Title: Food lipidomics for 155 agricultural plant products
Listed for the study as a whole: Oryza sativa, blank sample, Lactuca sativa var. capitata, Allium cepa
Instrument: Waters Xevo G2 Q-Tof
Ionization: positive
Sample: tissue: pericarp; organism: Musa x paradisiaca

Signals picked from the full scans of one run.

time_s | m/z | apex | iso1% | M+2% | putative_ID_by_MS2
528 | 809.518 | 2.1e3 | - | - |
529 | 718.648 | 1.5e5 | 57 | 18 | C49H84NO2+
529 | 723.605 | 5.4e3 | - | - |
531 | 698.681 | 2.1e4 | 50 | - |
531 | 341.319 | 3.5e3 | 32 | - |
531 | 546.510 | 2.7e3 | - | - |
533 | 692.634 | 3.2e4 | 53 | 12 | C47H82NO2+
533 | 790.743 | 1.7e4 | 70 | - |
533 | 397.381 | 9.9e3 | 30 | - |
533 | 1382.249 | 7.3e3 | 53 | - |
533 | 1407.270 | 3.8e3 | - | - |
535 | 409.382 | 4.0e5 | 32 | 5 | C30H49+
535 | 706.649 | 3.1e5 | 56 | 17 | C48H84NO2+
535 | 689.623 | 7.7e4 | 56 | 16 |
535 | 1395.271 | 5.6e4 | 107 | 58 | C96H164NO4+
535 | 285.257 | 1.5e4 | 21 | - |
535 | 876.801 | 1.4e4 | 55 | 16 |
535 | 191.180 | 1.1e4 | - | - |
535 | 1378.248 | 8.1e3 | 97 | 54 |
535 | 189.164 | 7.1e3 | 17 | - |
535 | 797.524 | 5.7e3 | - | - |
535 | 257.227 | 4.1e3 | - | - |
535 | 325.289 | 3.6e3 | - | - |
535 | 327.304 | 3.4e3 | - | - |
535 | 233.225 | 3.2e3 | 13 | - |
535 | 747.672 | 2.0e3 | - | - |
535 | 283.242 | 1.9e3 | - | - |
537 | 795.521 | 3.6e3 | 69 | - |
537 | 1401.227 | 3.1e3 | 38 | - |
537 | 748.686 | 2.5e3 | - | - |
537 | 286.258 | 2.3e3 | - | - |
537 | 1381.270 | 1.9e3 | 92 | - |
539 | 711.603 | 4.6e3 | - | - |
542 | 651.607 | 2.7e4 | 46 | 8 |
542 | 383.366 | 7.7e3 | - | - |
542 | 1357.253 | 5.6e3 | - | - |
542 | 668.633 | 5.3e3 | - | - |
542 | 745.648 | 4.2e3 | - | - |
542 | 1359.255 | 2.8e3 | - | - |
542 | 1384.266 | 2.0e3 | 47 | - |
545 | 395.367 | 2.5e4 | 36 | - |
545 | 1371.267 | 1.3e4 | 91 | - |
545 | 680.634 | 8.6e3 | 46 | - |
545 | 902.818 | 7.3e3 | 50 | 18 |
545 | 678.628 | 3.8e3 | - | - |
545 | 695.652 | 3.0e3 | - | - |
545 | 1354.236 | 2.4e3 | 47 | - |
547 | 423.398 | 4.2e5 | 33 | 6 | C31H51+
547 | 720.663 | 2.9e5 | 55 | 16 | C49H86NO2+
547 | 299.273 | 1.6e4 | - | - |
547 | 692.633 | 6.5e3 | - | - |
547 | 297.257 | 3.2e3 | - | - |
549 | 1423.296 | 5.6e4 | 106 | 59 | C98H168NO4+
549 | 811.532 | 4.7e3 | 44 | - |
549 | 193.195 | 4.2e3 | - | - |
549 | 725.620 | 4.0e3 | - | - |
549 | 809.535 | 3.9e3 | 49 | - |
549 | 1406.271 | 3.4e3 | - | - |
549 | 298.273 | 2.9e3 | - | - |
549 | 1408.270 | 2.1e3 | 138 | - |
549 | 341.322 | 2.1e3 | - | - |
554 | 694.648 | 4.6e4 | 50 | - |
554 | 397.382 | 3.7e4 | - | - |
554 | 1385.274 | 1.2e4 | - | - |
554 | 1368.248 | 2.3e3 | - | - |
556 | 395.366 | 8.9e3 | - | - |
556 | 759.662 | 8.3e3 | 65 | - |
558 | 409.382 | 4.8e5 | 32 | 5 | C30H49+
558 | 1330.236 | 1.1e5 | 101 | 53 |
558 | 1347.264 | 7.6e4 | 103 | 53 |
558 | 665.621 | 7.5e4 | 49 | 15 |
558 | 682.648 | 4.5e4 | 51 | 13 |
558 | 191.180 | 1.8e4 | 15 | - |
558 | 285.258 | 1.7e4 | 20 | - |
558 | 217.196 | 1.5e4 | 18 | - |
558 | 205.196 | 1.5e4 | - | - |
558 | 219.211 | 1.3e4 | 18 | - |
558 | 231.211 | 1.2e4 | 16 | - |
558 | 177.164 | 1.1e4 | 18 | - |
558 | 189.165 | 1.1e4 | 18 | - |
558 | 163.149 | 7.6e3 | 14 | - |
558 | 149.133 | 7.3e3 | 10 | - |
558 | 271.242 | 5.5e3 | - | - |
558 | 325.288 | 5.0e3 | 26 | - |
558 | 135.118 | 4.7e3 | - | - |
558 | 353.320 | 4.0e3 | 27 | - |
558 | 257.227 | 4.0e3 | 21 | - |
558 | 327.304 | 3.9e3 | 25 | - |
558 | 175.149 | 3.8e3 | - | - |
558 | 233.227 | 3.5e3 | 12 | - |
558 | 243.210 | 3.0e3 | - | - |
558 | 123.117 | 2.9e3 | - | - |
558 | 259.242 | 2.5e3 | - | - |
558 | 229.195 | 2.4e3 | 24 | - |
558 | 283.243 | 2.4e3 | 18 | - |
558 | 161.134 | 2.2e3 | 12 | - |
558 | 121.102 | 1.9e3 | - | - |
558 | 1353.227 | 1.9e3 | - | - |
561 | 708.662 | 3.1e4 | 50 | 15 |
561 | 1373.279 | 2.7e4 | 107 | - |
